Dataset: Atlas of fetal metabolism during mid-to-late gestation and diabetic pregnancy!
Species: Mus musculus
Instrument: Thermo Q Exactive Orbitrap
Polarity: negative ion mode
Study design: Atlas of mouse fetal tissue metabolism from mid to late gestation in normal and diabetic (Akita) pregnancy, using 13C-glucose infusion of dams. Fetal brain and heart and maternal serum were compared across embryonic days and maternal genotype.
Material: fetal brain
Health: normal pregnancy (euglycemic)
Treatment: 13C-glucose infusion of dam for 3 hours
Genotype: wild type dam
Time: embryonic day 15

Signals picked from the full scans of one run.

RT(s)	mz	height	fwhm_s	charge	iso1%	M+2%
542	357.9464	1.8e5	15	-	-	-
542	96.9434	1.8e5	12	-	-	-
542	672.9368	1.7e5	12	-	-	-
542	194.8748	1.5e5	12	-	-	-
542	194.9179	1.4e5	16	-	-	-
542	455.9236	1.3e5	19	-	-	-
542	179.0631	1.2e5	19	-	-	-
542	178.9929	1.2e5	19	-	-	-
542	523.9970	1.2e5	22	-	-	-
542	96.9714	1.2e5	28	-	-	-
542	179.0303	1.1e5	19	-	-	-
542	431.0351	1.1e5	12	-	-	-
542	314.8793	9.9e4	28	-	-	-
542	359.1186	8.8e4	22	-	-	-
542	163.0235	7.4e4	50	-	-	-
542	268.9827	7.2e4	12	-	-	-
542	255.9120	7.1e4	19	-	-	-
542	96.9555	7.0e4	15	-	-	-
542	694.9186	6.1e4	15	-	-	-
542	553.9002	6.0e4	25	-	-	-
542	256.9094	4.8e4	16	-	-	-
542	194.9647	4.8e4	12	-	-	-
542	314.9923	4.5e4	19	-	-	-
542	196.8936	4.4e4	28	-	-	-
542	139.0055	4.2e4	22	-	-	-
542	292.7928	3.9e4	16	-	-	-
542	225.0605	3.8e4	19	-	-	-
542	386.9708	3.3e4	16	-	-	-
542	182.9292	3.0e4	136	-	-	-
545	158.9239	2.1e5	19	-	-	-
545	531.9175	2.0e5	22	-	-	-
545	352.8891	2.0e5	25	-	-	-
545	222.0609	2.0e5	22	-	-	-
545	133.0067	1.9e5	22	-	-	-
545	360.0084	1.8e5	25	1	40	26
545	132.9939	1.6e5	22	-	-	-
545	387.1164	1.6e5	22	-	-	-
545	299.0141	1.4e5	32	-	-	-
545	122.9054	1.3e5	19	-	-	-
545	134.0325	1.2e5	19	-	-	-
545	336.8697	9.9e4	16	-	-	-
545	318.8596	9.6e4	16	-	-	-
545	135.9436	9.2e4	22	-	-	-
545	132.9912	8.7e4	28	-	-	-
545	134.0099	7.5e4	9	-	-	-
545	629.8946	7.4e4	16	-	-	-
545	201.0368	6.6e4	28	-	-	-
545	176.9602	5.8e4	12	-	-	-
545	125.0230	5.5e4	25	-	-	-
545	651.8764	4.7e4	22	-	-	-
545	235.0128	4.2e4	19	-	-	-
545	555.8631	3.9e4	22	-	-	-
545	502.0289	3.7e4	19	-	-	-
545	311.1680	3.2e4	109	-	-	-
549	96.9934	1.9e5	25	-	-	-
549	320.0660	1.5e5	16	-	-	-
549	414.8446	1.5e5	22	-	-	-
549	179.1184	1.4e5	22	-	-	-
549	194.9141	1.2e5	16	-	-	-
549	560.1385	1.1e5	19	-	-	-
549	432.8551	1.1e5	22	-	-	-
549	133.9983	1.1e5	25	-	-	-
549	488.8753	1.0e5	16	-	-	-
549	133.0232	8.8e4	16	-	-	-
549	133.9744	8.3e4	28	-	-	-
549	135.0361	8.1e4	16	-	-	-
549	324.0724	8.0e4	13	-	-	-
549	396.9906	7.3e4	25	-	-	-
549	203.0660	6.7e4	19	-	-	-
549	264.0386	6.7e4	25	-	-	-
549	133.0019	5.9e4	16	-	-	-
549	394.8449	5.5e4	28	-	-	-
549	134.9772	5.4e4	25	-	-	-
549	134.0374	4.9e4	16	-	-	-
549	176.9972	4.9e4	16	-	-	-
549	137.9391	4.0e4	38	-	-	-
549	398.8848	3.9e4	13	-	-	-
549	382.9942	3.8e4	16	-	-	-
549	141.0174	3.0e4	31	-	-	-
549	280.0122	2.3e4	19	-	-	-
552	276.0241	2.2e5	16	-	-	-
552	71.0124	2.2e5	19	-	-	-
552	231.9935	1.9e5	19	-	-	-
552	118.0122	1.7e5	19	-	-	-
552	269.9771	1.7e5	16	-	-	-
552	232.9970	1.1e5	19	-	-	-
552	610.7979	1.1e5	19	-	-	-
552	364.9433	1.1e5	16	-	-	-
552	543.0284	1.0e5	19	-	-	-
552	263.0354	9.6e4	28	-	-	-
552	239.9794	9.3e4	16	-	-	-
552	510.8588	9.1e4	22	-	-	-
552	274.0246	8.1e4	13	-	-	-
552	738.9821	7.8e4	16	-	-	-
552	237.9798	7.5e4	13	-	-	-
552	240.9827	7.3e4	16	-	-	-
552	316.9532	7.2e4	25	-	-	-
552	641.0048	7.0e4	16	-	-	-
552	480.9816	6.8e4	13	-	-	-
552	312.9764	6.2e4	25	-	-	-
552	72.0157	5.3e4	22	-	-	-
552	412.8683	5.0e4	22	-	-	-
552	234.0002	4.7e4	16	-	-	-
552	457.9849	4.6e4	16	-	-	-
552	72.9916	4.5e4	26	-	-	-
552	504.0099	4.4e4	19	-	-	-
552	460.9949	3.6e4	13	-	-	-
552	410.9531	3.5e4	22	-	-	-
552	330.8785	2.9e4	22	-	-	-
552	348.0246	2.8e4	16	-	-	-
555	389.0156	1.7e5	16	-	-	-
555	134.0002	1.5e5	16	-	-	-
555	134.0108	1.3e5	19	-	-	-
555	391.0223	1.2e5	16	-	-	-
555	484.9853	9.4e4	16	-	-	-
555	135.0035	8.4e4	19	-	-	-
555	133.9763	8.3e4	16	-	-	-
555	152.9848	6.3e4	42	-	-	-
555	133.0210	5.9e4	19	-	-	-
555	132.9996	5.4e4	19	-	-	-
555	406.0330	3.9e4	26	-	-	-
555	304.0147	3.6e4	16	-	-	-
555	252.9722	3.6e4	13	-	-	-
555	305.0180	3.5e4	13	-	-	-
555	662.9862	3.4e4	13	-	-	-
555	486.9918	3.1e4	16	-	-	-
555	351.0273	3.1e4	22	-	-	-
555	136.0400	2.7e4	16	-	-	-
555	276.9697	2.0e4	19	-	-	-
558	377.0116	2.2e5	22	1	20	24
558	293.0457	2.0e5	19	-	-	-
558	390.0188	1.4e5	16	-	-	-
558	349.0207	1.0e5	25	-	-	-
558	294.0488	9.4e4	19	-	-	-
558	402.9672	6.2e4	22	-	-	-
558	198.9167	5.8e4	32	-	-	-
558	392.0254	5.5e4	16	-	-	-
558	417.0193	5.4e4	19	-	-	-
558	295.0521	4.7e4	16	-	-	-
558	434.8626	4.6e4	19	-	-	-
558	350.0239	4.2e4	22	-	-	-
558	133.0031	4.0e4	16	-	-	-
558	356.8604	4.0e4	19	-	-	-
558	534.8028	4.0e4	13	-	-	-
558	532.8405	3.6e4	19	-	-	-
558	308.9677	2.9e4	13	-	-	-
558	115.0157	2.8e4	19	-	-	-
558	216.9149	2.1e4	13	-	-	-
561	319.0425	1.4e5	26	1	25	28
561	535.0353	1.3e5	23	1	18	-
561	308.0567	9.5e4	41	-	-	-
561	380.0214	7.5e4	19	-	-	-
561	336.8859	4.7e4	26	-	-	-
561	454.8371	4.0e4	22	-	-	-
561	497.0535	3.9e4	16	-	-	-
561	482.1002	2.7e4	13	-	-	-
565	423.0212	1.4e5	16	-	-	-
565	304.9812	6.3e4	23	-	-	-
565	135.0329	4.7e4	33	-	-	-
565	182.9959	4.2e4	45	-	-	-
565	426.9126	4.1e4	16	-	-	-
565	411.9944	4.0e4	16	-	-	-
565	685.0049	3.4e4	13	-	-	-
565	387.0913	3.1e4	13	-	-	-
565	425.0368	2.6e4	19	-	-	-
565	242.0330	2.1e4	13	-	-	-
565	228.9956	1.9e4	26	-	-	-
568	415.0354	1.7e5	19	-	-	-
568	289.1146	1.7e5	19	1	30	-
568	282.0195	1.3e5	23	2	51	-
568	182.9342	8.4e4	23	-	-	-
568	346.9467	6.9e4	26	-	-	-
568	390.9535	5.2e4	26	-	-	-
568	328.9362	5.1e4	26	-	-	-
568	298.0453	4.7e4	20	-	-	-
568	283.5244	4.3e4	16	-	-	-
568	663.0228	4.2e4	26	-	-	-
568	422.0248	3.7e4	16	-	-	-
568	236.9872	3.4e4	23	-	-	-
568	285.0297	3.4e4	13	-	-	-
568	206.9801	3.2e4	33	-	-	-
568	206.9340	3.1e4	33	-	-	-
568	587.0277	2.7e4	13	-	-	-
568	236.1728	1.5e4	26	-	-	-
571	625.9336	1.5e5	27	1	40	23
571	723.9107	8.7e4	20	1	30	-
571	276.9800	5.4e4	23	-	-	-
571	283.0228	5.0e4	13	-	-	-
571	707.0631	4.9e4	13	-	-	-
571	701.9403	4.6e4	17	-	-	-
571	207.0925	4.1e4	30	-	-	-
571	207.0033	3.6e4	23	-	-	-
571	645.9208	3.3e4	20	-	-	-
571	184.9323	3.1e4	159	-	-	-
571	184.9511	2.8e4	43	-	-	-
571	364.9571	2.7e4	26	-	-	-
571	139.0134	2.4e4	17	-	-	-
571	183.0031	2.4e4	20	-	-	-
571	522.9523	2.1e4	23	-	-	-
571	402.9713	2.1e4	13	-	-	-
571	114.9566	2.0e4	129	-	-	-
574	152.0008	2.0e5	20	-	-	-
574	516.9712	1.8e5	17	2	44	-
574	264.4727	1.7e5	27	-	-	-
574	252.4898	1.6e5	20	-	-	-
574	543.9330	9.2e4	27	-	-	-
574	565.9590	9.0e4	17	1	19	-
574	406.0038	8.9e4	20	-	-	-
574	182.9550	8.8e4	159	-	-	-
574	609.0863	8.0e4	17	-	-	-
574	135.0455	7.0e4	30	-	-	-
574	545.9662	6.5e4	23	-	-	-
574	511.0031	6.5e4	23	-	-	-
574	135.0124	5.9e4	52	-	-	-
574	449.0323	5.8e4	17	-	-	-
574	293.9683	5.2e4	23	-	-	-
574	408.0105	5.0e4	17	-	-	-
574	323.0275	5.0e4	23	-	-	-
574	549.9359	4.5e4	36	1	34	-
574	641.9106	4.5e4	20	-	-	-
574	284.9774	4.4e4	23	-	-	-
574	407.0072	4.4e4	17	-	-	-
574	647.9151	4.2e4	37	-	-	-
574	523.0555	4.1e4	20	-	-	-
574	465.4743	4.0e4	17	-	-	-
574	524.9595	3.8e4	17	-	-	-
574	200.9926	3.7e4	17	-	-	-
574	542.9266	3.5e4	17	-	-	-
574	312.4632	2.9e4	23	-	-	-
574	566.4604	2.7e4	17	2	62	-
574	442.9736	2.6e4	13	-	-	-
574	745.8936	2.4e4	23	-	-	-
574	126.4976	2.4e4	17	-	-	-
574	577.4479	2.0e4	20	-	-	-
578	480.9705	9.4e4	17	-	-	-
578	338.9875	9.1e4	20	-	-	-
578	182.9906	9.1e4	52	-	-	-
578	182.8959	7.3e4	23	-	-	-
578	536.0672	6.5e4	17	-	-	-
578	460.0261	5.9e4	20	-	-	-
578	134.9861	5.5e4	23	-	-	-
578	180.5204	4.8e4	17	-	-	-
578	271.9993	3.9e4	17	-	-	-
578	583.9639	3.8e4	23	-	-	-
578	570.9618	3.8e4	26	-	-	-
578	308.9774	3.7e4	17	-	-	-
578	424.9760	2.9e4	23	-	-	-
578	310.9874	2.5e4	37	-	-	-
578	528.4578	2.2e4	20	-	-	-
578	178.9021	2.2e4	69	-	-	-
578	252.9916	1.5e4	17	-	-	-
581	175.0347	1.5e5	17	-	-	-
581	467.0430	1.0e5	17	-	-	-
581	176.0381	7.3e4	17	-	-	-
581	317.0980	6.5e4	20	-	-	-
581	177.0416	4.2e4	13	-	-	-
581	135.0232	4.1e4	36	-	-	-
581	415.0748	4.1e4	13	-	-	-
581	388.9646	3.0e4	29	-	-	-
581	456.0203	2.1e4	14	-	-	-
581	200.0022	1.6e4	311	-	-	-
585	263.0350	1.8e5	16	-	-	-
585	264.0385	1.2e5	16	-	-	-
585	519.0503	1.0e5	13	-	-	-
585	339.0351	8.0e4	33	-	-	-
585	416.9650	7.7e4	17	-	-	-
585	766.0165	7.0e4	17	-	-	-
585	363.0186	6.7e4	20	-	-	-
585	254.9904	6.6e4	20	-	-	-
585	378.9803	5.2e4	23	-	-	-
585	742.0668	4.4e4	20	1	34	-
585	393.0067	4.0e4	20	-	-	-
585	336.9991	3.7e4	23	-	-	-
585	230.9957	3.6e4	20	-	-	-
585	748.0536	2.5e4	17	-	-	-
585	260.1244	2.0e4	13	-	-	-
588	500.0813	9.8e4	16	1	52	-
588	545.1007	6.8e4	16	-	-	-
588	373.0990	4.4e4	16	-	-	-
588	160.9607	3.6e4	23	-	-	-
588	296.0071	3.6e4	97	-	-	-
588	282.0282	3.3e4	23	-	-	-
588	281.0033	2.5e4	30	-	-	-
588	262.9621	2.2e4	27	-	-	-
588	220.9822	2.1e4	16	-	-	-
588	282.9617	1.2e4	20	-	-	-
588	254.2483	1.1e4	36	-	-	-
591	511.1034	2.2e5	16	1	20	-
591	566.1217	9.1e4	16	1	57	-
591	182.8982	8.7e4	26	-	-	-
591	569.1315	8.3e4	20	-	-	-
591	274.1402	7.7e4	20	-	-	-
591	184.9667	5.5e4	50	-	-	-
591	475.0851	3.7e4	20	-	-	-
591	129.0417	3.3e4	16	-	-	-
591	568.1279	3.2e4	13	-	-	-
591	135.0711	2.3e4	27	-	-	-
591	460.1785	1.9e4	16	-	-	-
591	94.9547	1.7e4	100	-	-	-
591	158.0809	1.1e4	50	-	-	-
594	443.0151	1.9e5	20	1	15	16
594	495.1090	1.1e5	23	1	21	-
594	492.0848	8.5e4	20	-	-	-
594	545.1481	6.9e4	16	-	-	-
594	513.1202	5.2e4	20	-	-	-
594	459.0644	4.5e4	13	-	-	-
594	118.9971	3.8e4	46	-	-	-
594	444.1012	3.8e4	16	-	-	-
594	521.0186	3.6e4	20	-	-	-
594	415.5196	3.6e4	13	-	-	-
594	810.0773	3.4e4	16	-	-	-
594	75.7707	3.1e4	20	-	-	-
594	349.0530	3.0e4	26	-	-	-
594	121.5181	3.0e4	10	-	-	-
594	832.0539	2.7e4	13	-	-	-
594	200.0552	2.6e4	16	-	-	-
594	341.0384	2.1e4	20	-	-	-
594	130.5330	2.1e4	13	-	-	-
594	155.0444	1.9e4	20	-	-	-
594	226.0348	1.4e4	13	-	-	-
594	615.2573	1.4e4	20	-	-	-
597	423.0412	1.1e5	20	1	13	-
597	303.0236	8.6e4	23	-	-	-
597	326.9797	8.5e4	16	-	-	-
597	303.1380	5.9e4	20	-	-	-
597	347.0463	5.2e4	20	-	-	-
597	479.0361	5.1e4	23	-	-	-
597	341.0294	3.8e4	20	-	-	-
597	303.1059	3.1e4	23	-	-	-
597	325.0521	2.8e4	16	-	-	-
597	149.0077	2.7e4	23	-	-	-
597	499.9865	2.7e4	16	-	-	-
597	108.0365	2.3e4	16	-	-	-
597	514.1696	2.2e4	13	-	-	-
597	443.0964	2.1e4	16	-	-	-
597	281.2480	1.8e4	102	-	-	-
597	521.9681	1.3e4	13	-	-	-
601	288.0830	1.6e5	23	1	12	-
601	201.1346	8.9e4	23	-	-	-
601	187.9944	6.1e4	36	-	-	-
601	303.0282	5.0e4	23	-	-	-
601	263.0410	3.9e4	40	-	-	-
601	361.0175	2.8e4	20	-	-	-
601	423.9919	2.6e4	17	-	-	-
601	96.9791	2.4e4	23	-	-	-
601	643.1151	1.8e4	17	-	-	-
601	381.0598	1.7e4	16	-	-	-
601	259.9699	1.4e4	20	-	-	-
601	134.9241	1.4e4	26	-	-	-
604	118.9501	9.1e4	95	-	-	-
604	168.9799	6.8e4	20	-	-	-
604	338.0654	6.7e4	20	-	-	-
604	136.9607	4.6e4	79	-	-	-
604	152.9257	4.1e4	181	-	-	-
604	195.0068	3.8e4	13	-	-	-
604	387.0439	3.7e4	17	-	-	-
604	180.9509	2.7e4	79	-	-	-
604	196.9278	2.5e4	36	-	-	-
604	593.1566	2.3e4	14	-	-	-
604	172.0239	2.0e4	40	-	-	-
604	238.9095	1.9e4	26	-	-	-
604	234.9129	1.7e4	46	-	-	-
604	220.8988	1.5e4	17	-	-	-
604	278.9197	1.5e4	27	-	-	-
604	356.8972	1.3e4	23	-	-	-
608	271.0565	7.6e4	20	-	-	-
608	371.5372	4.8e4	23	-	-	-
608	380.0141	4.5e4	23	-	-	-
608	174.9167	1.7e4	23	-	-	-
608	330.9006	1.6e4	27	-	-	-
608	307.1505	1.3e4	23	-	-	-
608	113.0594	1.3e4	378	-	-	-
611	535.0826	2.0e5	20	2	42	-
611	744.0820	8.5e4	20	1	34	-
611	356.3862	2.6e4	17	-	-	-
611	184.0601	2.1e4	73	-	-	-
611	139.0056	1.5e4	53	-	-	-
611	629.5299	1.4e4	13	-	-	-
611	88.0025	1.4e4	60	-	-	-
611	160.0238	1.2e4	50	-	-	-
614	731.0999	1.5e5	23	1	26	12
614	318.0932	7.9e4	20	-	-	-
614	306.0665	7.9e4	16	-	-	-
614	667.0627	7.1e4	16	1	49	48
614	175.9974	5.0e4	16	-	-	-
614	569.5500	4.1e4	16	2	47	-
614	298.0229	3.7e4	26	-	-	-
614	822.2312	3.1e4	16	-	-	-
614	205.0340	3.1e4	20	-	-	-
614	829.0751	2.9e4	16	-	-	-
614	140.0703	2.9e4	37	-	-	-
614	630.1169	2.3e4	13	-	-	-
614	259.0126	2.0e4	20	-	-	-
614	807.0954	1.8e4	16	-	-	-
614	618.5380	1.7e4	13	-	-	-
614	329.0270	1.7e4	13	-	-	-
614	182.9422	1.7e4	20	-	-	-
614	152.7870	1.5e4	13	-	-	-
614	78.7921	1.5e4	17	-	-	-
614	308.0815	1.2e4	20	-	-	-
